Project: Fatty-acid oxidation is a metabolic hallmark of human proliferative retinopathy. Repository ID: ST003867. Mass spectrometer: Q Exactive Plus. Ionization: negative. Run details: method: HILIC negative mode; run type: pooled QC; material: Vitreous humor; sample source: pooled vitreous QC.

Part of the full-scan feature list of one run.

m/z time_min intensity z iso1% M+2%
232.925 9.57 1.2e7 - - -
154.948 9.57 9.6e6 - - -
173.958 9.57 6.4e6 1 15 -
310.902 9.58 2.2e6 - - -
76.970 9.59 2.3e6 - - -
155.002 9.60 3.7e6 - - -
94.981 9.60 1.1e7 - - -
87.009 9.61 2.2e6 - - -
105.019 9.62 3.0e6 - - -
112.012 9.64 3.1e6 - - -
76.970 9.64 2.1e6 - - -
87.009 9.64 6.0e6 - - -
191.010 9.66 3.9e6 - - -
85.029 9.66 3.4e6 - - -
191.011 9.68 5.1e6 1 7 -
85.029 9.68 3.4e6 - - -
87.009 9.69 9.1e6 - - -
141.017 9.69 4.6e6 - - -
112.012 9.69 3.9e6 - - -
191.031 9.70 3.5e6 - - -
87.009 9.71 9.6e6 - - -
173.009 9.72 1.2e7 - - -
87.009 9.72 1.0e7 - - -
129.019 9.72 8.1e6 - - -
111.009 9.73 7.0e7 - - -
191.020 9.74 6.7e8 1 7 1
85.029 9.74 4.0e6 1 5 -
85.029 9.76 3.9e6 - - -
191.013 9.78 4.6e6 - - -
94.981 9.80 6.2e6 - - -
85.030 9.81 3.4e6 - - -
112.012 9.84 2.9e6 - - -
155.002 9.87 3.9e6 - - -
76.970 9.87 2.0e6 - - -
76.970 9.92 2.2e6 - - -
155.002 9.92 4.1e6 - - -
76.970 9.94 2.2e6 - - -
105.019 9.95 3.0e6 - - -
94.981 9.99 1.1e7 - - -
76.970 9.99 2.4e6 - - -
173.958 10.00 6.9e6 - - -
173.009 10.04 1.5e7 - - -
141.017 10.04 5.2e6 - - -
111.009 10.04 2.9e6 - - -
129.019 10.04 9.4e6 1 6 -
85.030 10.04 4.2e6 1 6 -
76.970 10.06 2.3e6 - - -
111.009 10.07 2.4e6 - - -
94.981 10.08 1.1e7 - - -
76.970 10.13 2.3e6 - - -
94.981 10.13 1.1e7 - - -
76.970 10.19 2.1e6 - - -
175.043 10.20 2.1e7 - - -
94.981 10.20 1.1e7 - - -
173.009 10.20 6.7e6 - - -
76.970 10.28 2.3e6 - - -
76.970 10.32 2.3e6 - - -
310.036 10.34 3.1e6 - - -
94.981 10.35 1.1e7 - - -
105.019 10.36 2.5e6 - - -
105.019 10.38 2.5e6 - - -
76.970 10.45 2.5e6 - - -
105.019 10.45 2.4e6 - - -
76.970 10.50 2.2e6 - - -
76.970 10.54 2.1e6 - - -
105.019 10.55 2.2e6 - - -
141.017 10.57 4.2e6 - - -
105.019 10.57 2.2e6 - - -
76.970 10.62 2.1e6 - - -
105.019 10.62 2.0e6 - - -
105.019 10.64 2.2e6 - - -
76.970 10.64 2.1e6 - - -
141.017 10.67 4.0e6 - - -
105.019 10.67 2.1e6 - - -
76.970 10.71 2.1e6 - - -
105.019 10.74 2.1e6 - - -
94.981 10.74 1.1e7 - - -
76.970 10.75 2.2e6 - - -
175.043 10.78 1.7e7 - - -
141.017 10.78 3.9e6 - - -
76.970 10.81 2.2e6 - - -
173.009 10.82 4.6e6 - - -
94.981 10.87 1.0e7 - - -
76.970 10.87 2.1e6 - - -
141.017 10.91 3.7e6 - - -
343.046 10.91 3.1e6 1 19 3
94.981 10.91 1.0e7 - - -
94.981 10.95 1.0e7 - - -
141.017 10.95 3.8e6 - - -
154.948 11.03 1.0e7 1 0 -
141.017 11.09 3.5e6 - - -
76.970 11.09 2.0e6 - - -
175.043 11.10 1.4e7 - - -
141.017 11.10 3.4e6 - - -
76.970 11.15 2.1e6 - - -
173.009 11.17 3.6e6 - - -
141.017 11.19 3.5e6 - - -
76.970 11.19 2.1e6 - - -
94.981 11.20 1.0e7 - - -
141.017 11.24 3.2e6 - - -
